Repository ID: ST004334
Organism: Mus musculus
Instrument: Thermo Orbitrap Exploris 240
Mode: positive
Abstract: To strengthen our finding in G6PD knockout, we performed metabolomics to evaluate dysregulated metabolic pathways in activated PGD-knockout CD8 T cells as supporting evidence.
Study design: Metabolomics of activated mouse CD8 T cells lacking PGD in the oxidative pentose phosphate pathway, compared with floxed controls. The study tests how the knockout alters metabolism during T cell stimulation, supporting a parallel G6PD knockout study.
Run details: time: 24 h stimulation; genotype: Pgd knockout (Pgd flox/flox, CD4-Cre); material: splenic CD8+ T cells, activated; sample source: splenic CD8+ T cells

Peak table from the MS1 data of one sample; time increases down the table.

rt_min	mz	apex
10.46	295.000	6.9e4
10.46	123.964	4.5e4
10.48	141.066	6.8e5
10.48	138.055	1.0e5
10.48	201.073	1.0e5
10.50	150.058	6.5e5
10.50	213.027	3.0e5
10.50	130.050	2.7e5
10.50	375.065	1.4e5
10.50	233.124	8.2e4
10.50	123.055	6.5e4
10.50	155.042	4.6e4
10.50	410.120	3.6e4
10.50	391.039	3.5e4
10.52	234.170	6.7e5
10.52	158.045	5.7e5
10.52	156.077	2.8e5
10.52	292.150	2.6e5
10.52	411.136	1.5e5
10.52	242.113	1.5e5
10.52	133.061	1.3e5
10.52	349.007	1.2e5
10.52	157.061	1.1e5
10.52	294.155	1.1e5
10.52	147.076	8.6e4
10.52	368.138	7.5e4
10.52	356.145	6.8e4
10.52	381.223	5.8e4
10.52	368.962	5.7e4
10.52	120.011	5.2e4
10.52	212.128	4.5e4
10.52	163.977	4.3e4
10.52	312.111	4.3e4
10.52	448.054	4.3e4
10.52	372.089	4.3e4
10.52	416.264	4.1e4
10.52	351.212	3.7e4
10.52	283.140	3.7e4
10.52	194.048	3.6e4
10.52	247.092	3.4e4
10.54	376.051	4.6e5
10.54	255.109	4.3e5
10.54	182.048	3.3e5
10.54	269.124	2.9e5
10.54	501.066	2.5e5
10.54	127.050	1.9e5
10.54	370.110	1.9e5
10.54	323.040	1.7e5
10.54	202.082	1.6e5
10.54	143.048	1.4e5
10.54	573.069	1.4e5
10.54	307.095	1.4e5
10.54	626.080	1.4e5
10.54	478.098	1.2e5
10.54	470.162	1.1e5
10.54	127.021	1.1e5
10.54	212.149	8.0e4
10.54	199.025	7.8e4
10.54	260.139	7.7e4
10.54	557.125	7.5e4
10.54	698.084	7.3e4
10.54	898.092	6.9e4
10.54	227.658	6.3e4
10.54	198.019	6.1e4
10.54	267.109	6.0e4
10.54	258.108	5.9e4
10.54	151.983	5.8e4
10.54	378.047	5.7e4
10.54	198.020	5.6e4
10.54	209.103	5.5e4
10.54	225.098	4.9e4
10.54	823.098	4.7e4
10.54	868.174	4.7e4
10.54	751.095	4.7e4
10.54	160.060	4.4e4
10.54	503.061	4.4e4
10.54	227.102	3.7e4
10.54	550.101	3.7e4
10.54	449.337	3.7e4
10.54	682.139	3.6e4
10.54	213.098	3.6e4
10.54	402.126	3.6e4
10.54	389.257	3.5e4
10.56	256.175	6.5e5
10.56	132.102	6.5e5
10.56	344.228	5.7e5
10.56	773.077	5.1e5
10.56	523.047	3.8e5
10.56	398.033	3.5e5
10.56	493.130	3.4e5
10.56	157.133	2.3e5
10.56	391.284	2.0e5
10.56	618.144	1.7e5
10.56	743.159	1.5e5
10.56	585.555	1.3e5
10.56	648.062	1.2e5
10.56	273.018	1.1e5
10.56	484.138	6.5e4
10.56	596.546	5.1e4
10.56	460.540	5.0e4
10.56	845.080	4.9e4
10.56	710.569	4.5e4
10.56	152.019	4.4e4
10.56	127.019	4.2e4
10.56	695.611	3.8e4
10.57	359.124	1.8e5
10.57	795.059	1.1e5
10.57	545.029	8.6e4
10.57	765.141	7.5e4
10.57	183.037	7.4e4
10.57	413.141	6.4e4
10.57	282.119	5.3e4
10.57	470.036	5.1e4
10.57	534.039	5.1e4
10.57	198.030	4.4e4
10.57	595.051	4.2e4
10.57	659.053	4.2e4
10.57	324.158	4.0e4
10.57	670.044	3.6e4
10.57	208.117	3.6e4
10.57	182.043	3.6e4
10.59	148.097	3.5e5
10.59	234.027	8.3e4
10.59	239.021	5.4e4
10.59	817.041	3.9e4
10.62	381.105	2.0e5
10.62	286.107	1.9e5
10.62	316.982	8.2e4
10.62	397.079	5.7e4
10.62	235.981	3.9e4
10.65	220.007	5.1e5
10.65	204.063	7.6e4
10.65	149.023	5.7e4
10.67	140.068	2.1e5
10.67	241.989	2.0e5
10.70	186.087	8.0e4
10.73	226.044	6.6e4
10.73	204.116	5.5e4
10.73	348.176	4.7e4
10.73	157.097	4.5e4
10.73	295.128	4.2e4
10.75	122.081	3.5e5
10.75	162.050	1.9e5
10.75	262.164	9.6e4
10.75	395.195	7.3e4
10.75	263.037	4.9e4
10.75	337.142	3.6e4
10.78	164.143	9.4e4
10.78	422.195	6.8e4
10.78	301.111	6.5e4
10.78	239.001	6.4e4
10.78	229.050	5.0e4
10.78	324.158	3.9e4
10.80	233.063	5.1e5
10.80	370.154	1.3e5
10.80	202.042	7.3e4
10.83	245.149	1.7e5
10.83	157.083	1.4e5
10.83	249.036	4.0e4
10.86	273.108	4.0e5
10.86	173.078	1.5e5
10.86	204.116	8.9e4
10.86	217.117	3.6e4
10.88	235.913	2.6e5
10.88	391.284	2.0e5
10.88	162.008	1.7e5
10.88	128.953	1.4e5
10.88	164.006	7.0e4
10.88	272.112	4.6e4
10.88	144.927	3.6e4
10.90	194.102	1.3e5
10.90	267.097	1.3e5
10.90	186.008	9.8e4
10.90	342.113	4.8e4
10.90	188.006	4.3e4
10.90	325.150	4.0e4
10.90	324.845	3.8e4
10.90	304.175	3.5e4
10.93	217.104	4.0e5
10.93	233.915	3.0e5
10.93	281.048	1.3e5
10.93	252.939	1.2e5
10.93	289.079	6.4e4
10.93	385.003	4.7e4
10.95	383.115	4.5e5
10.95	385.122	2.2e5
10.95	250.941	1.3e5
10.95	225.034	8.3e4
10.95	253.175	5.0e4
10.95	237.911	4.7e4
10.95	305.066	4.1e4
10.95	430.161	3.5e4
10.95	319.136	3.5e4
10.95	207.018	3.5e4
10.97	323.076	6.2e5
10.97	339.050	8.9e4
10.97	240.180	8.7e4
10.97	123.964	6.9e4
10.97	312.105	4.8e4
10.97	227.050	3.7e4
10.99	301.204	1.4e5
10.99	212.149	9.8e4
10.99	181.033	7.5e4
10.99	288.087	4.5e4
10.99	385.130	4.0e4
10.99	145.985	3.7e4
10.99	289.071	3.5e4
10.99	221.033	3.5e4
11.01	121.966	1.7e5
11.01	219.026	1.4e5
11.01	150.127	1.0e5
11.01	309.041	9.5e4
11.01	277.089	7.7e4
11.01	298.149	5.4e4
11.01	351.088	4.2e4
11.02	241.154	6.0e5
11.02	179.035	1.9e5
11.02	349.073	1.3e5
11.02	178.159	7.6e4
11.02	306.029	4.9e4
11.02	284.206	4.1e4
11.02	415.099	3.6e4
11.04	202.078	5.8e5
11.04	133.086	2.4e5
11.04	169.097	1.4e5
11.04	393.116	1.2e5
11.04	221.042	1.1e5
11.04	145.049	9.3e4
11.04	130.159	5.0e4
11.04	227.658	4.7e4
11.04	135.101	4.5e4
11.04	420.331	3.4e4
11.04	195.117	3.4e4
11.06	307.026	2.2e5
11.06	212.064	4.4e4
11.08	215.138	8.2e4
11.08	302.070	6.3e4
11.08	170.081	4.6e4
11.08	392.111	3.7e4
11.09	188.066	7.6e4
11.09	291.083	4.6e4
11.11	205.072	2.1e5
11.11	204.130	5.8e4
11.11	392.104	4.4e4
11.13	205.076	7.0e4
11.13	386.146	6.8e4
11.15	390.105	8.8e4
11.17	325.088	4.8e5
11.17	261.144	2.8e5
11.17	130.086	1.8e5
11.17	440.155	4.4e4
11.17	279.038	3.6e4
11.19	247.057	1.7e5
11.19	269.039	6.3e4
11.21	183.112	2.9e5
11.21	160.108	7.0e4
11.21	230.113	3.9e4
11.25	205.070	2.9e5
11.28	183.086	9.8e4
11.28	162.076	8.2e4
11.28	187.107	7.2e4
11.30	274.092	6.8e4
11.30	314.084	5.4e4
11.32	259.092	8.3e4
11.34	180.086	5.1e5
11.34	158.092	3.5e5
11.37	291.079	8.6e4
11.39	290.075	1.3e5
11.39	203.042	4.6e4
11.39	282.087	4.1e4
11.51	257.575	3.4e4
11.56	219.019	4.6e5
11.56	391.101	3.8e5
11.56	248.149	2.7e5
11.56	393.108	1.9e5
11.60	263.073	1.3e5
11.60	361.139	7.4e4
11.60	407.075	4.5e4
11.60	413.083	3.4e4
11.63	221.017	1.9e5
11.63	202.069	1.0e5
11.63	349.073	6.3e4
11.63	307.951	5.4e4
11.63	309.949	5.2e4
11.63	231.133	4.8e4
11.65	160.034	1.7e5
11.65	277.089	4.5e4
11.67	323.077	4.2e5
11.67	339.051	6.1e4
11.67	292.125	4.3e4
11.67	195.128	3.9e4
11.70	138.053	5.6e5
11.70	221.026	4.7e5
11.70	202.069	4.1e5
11.70	217.105	3.8e5
11.70	134.056	1.5e5
11.70	419.062	9.6e4
11.70	215.018	6.2e4
11.70	139.011	6.2e4
11.70	237.000	4.0e4
11.70	385.004	3.5e4
11.72	358.071	6.8e4
11.72	299.121	5.4e4
11.72	154.026	5.4e4
11.75	160.035	2.4e5
11.75	128.954	1.7e5
11.75	297.080	6.0e4
11.78	162.009	1.4e5
11.78	250.941	7.8e4
11.78	252.939	6.8e4
11.78	164.007	5.9e4
11.81	274.092	6.8e4
11.81	200.027	6.1e4
11.81	314.085	5.2e4
11.85	225.034	3.4e4
11.91	128.071	2.2e5
11.97	217.105	4.7e5
11.97	128.954	4.0e5
11.97	173.078	2.6e5
12.00	242.972	4.0e4
12.03	144.927	1.0e5
12.07	202.078	4.9e5
12.07	157.084	3.2e5
12.07	173.078	2.7e5
12.07	133.086	2.3e5
12.07	168.946	7.6e4
12.07	234.918	6.1e4
12.07	231.145	3.6e4
12.14	146.980	5.3e5
12.14	132.102	5.2e5
12.14	194.102	4.6e5
12.14	122.081	3.4e5
12.14	235.913	3.4e5
12.14	245.107	3.2e5
12.14	297.093	4.4e4
12.17	130.086	1.9e5
12.20	186.009	1.3e5
12.20	148.042	7.7e4
12.23	132.102	5.6e5
12.23	146.980	5.5e5
12.23	148.097	1.3e5
12.23	263.011	9.4e4
12.26	202.078	4.8e5
12.26	241.029	4.8e5
12.26	122.081	4.6e5
12.26	437.087	1.7e5
12.26	459.069	1.2e5
12.26	257.003	6.8e4
12.26	323.021	6.5e4
12.26	130.966	6.3e4
12.26	445.073	4.3e4
12.26	195.128	3.7e4
12.29	219.047	6.1e5
12.29	146.081	3.3e5
12.32	157.133	2.9e5
12.32	133.086	2.4e5
12.32	139.123	1.7e5
12.32	195.117	3.9e4
12.34	132.065	7.0e5
12.34	122.081	4.4e5
12.34	143.081	1.4e5
12.34	332.095	1.1e5
12.34	274.092	5.9e4
12.34	292.102	5.0e4
12.37	361.139	8.8e4
12.42	297.057	6.9e5
12.42	319.039	2.3e5
12.42	287.081	1.2e5
12.42	229.050	5.2e4
12.42	381.038	4.6e4
12.42	341.021	4.2e4
12.42	372.031	3.8e4
12.42	127.098	3.4e4
12.45	233.915	4.3e5
12.45	281.048	2.3e5
12.45	235.079	2.0e5
12.45	359.124	1.7e5
12.45	310.113	1.3e5
12.45	263.037	8.1e4
12.45	247.129	7.1e4
12.45	233.106	5.7e4
12.45	244.129	4.8e4
12.45	189.073	4.7e4
12.45	153.991	4.2e4
12.45	284.080	4.1e4
12.47	122.096	2.8e5
12.47	186.087	1.2e5
12.47	162.998	1.1e5
12.47	223.045	9.0e4
12.47	174.087	9.0e4
12.47	337.142	7.9e4
12.47	430.161	7.6e4
12.47	239.001	7.6e4
12.47	386.124	4.8e4
12.47	350.049	3.7e4
12.49	176.092	6.4e5
12.49	189.123	3.1e5
12.49	203.139	8.9e4
12.49	288.253	6.4e4
12.49	211.105	5.5e4
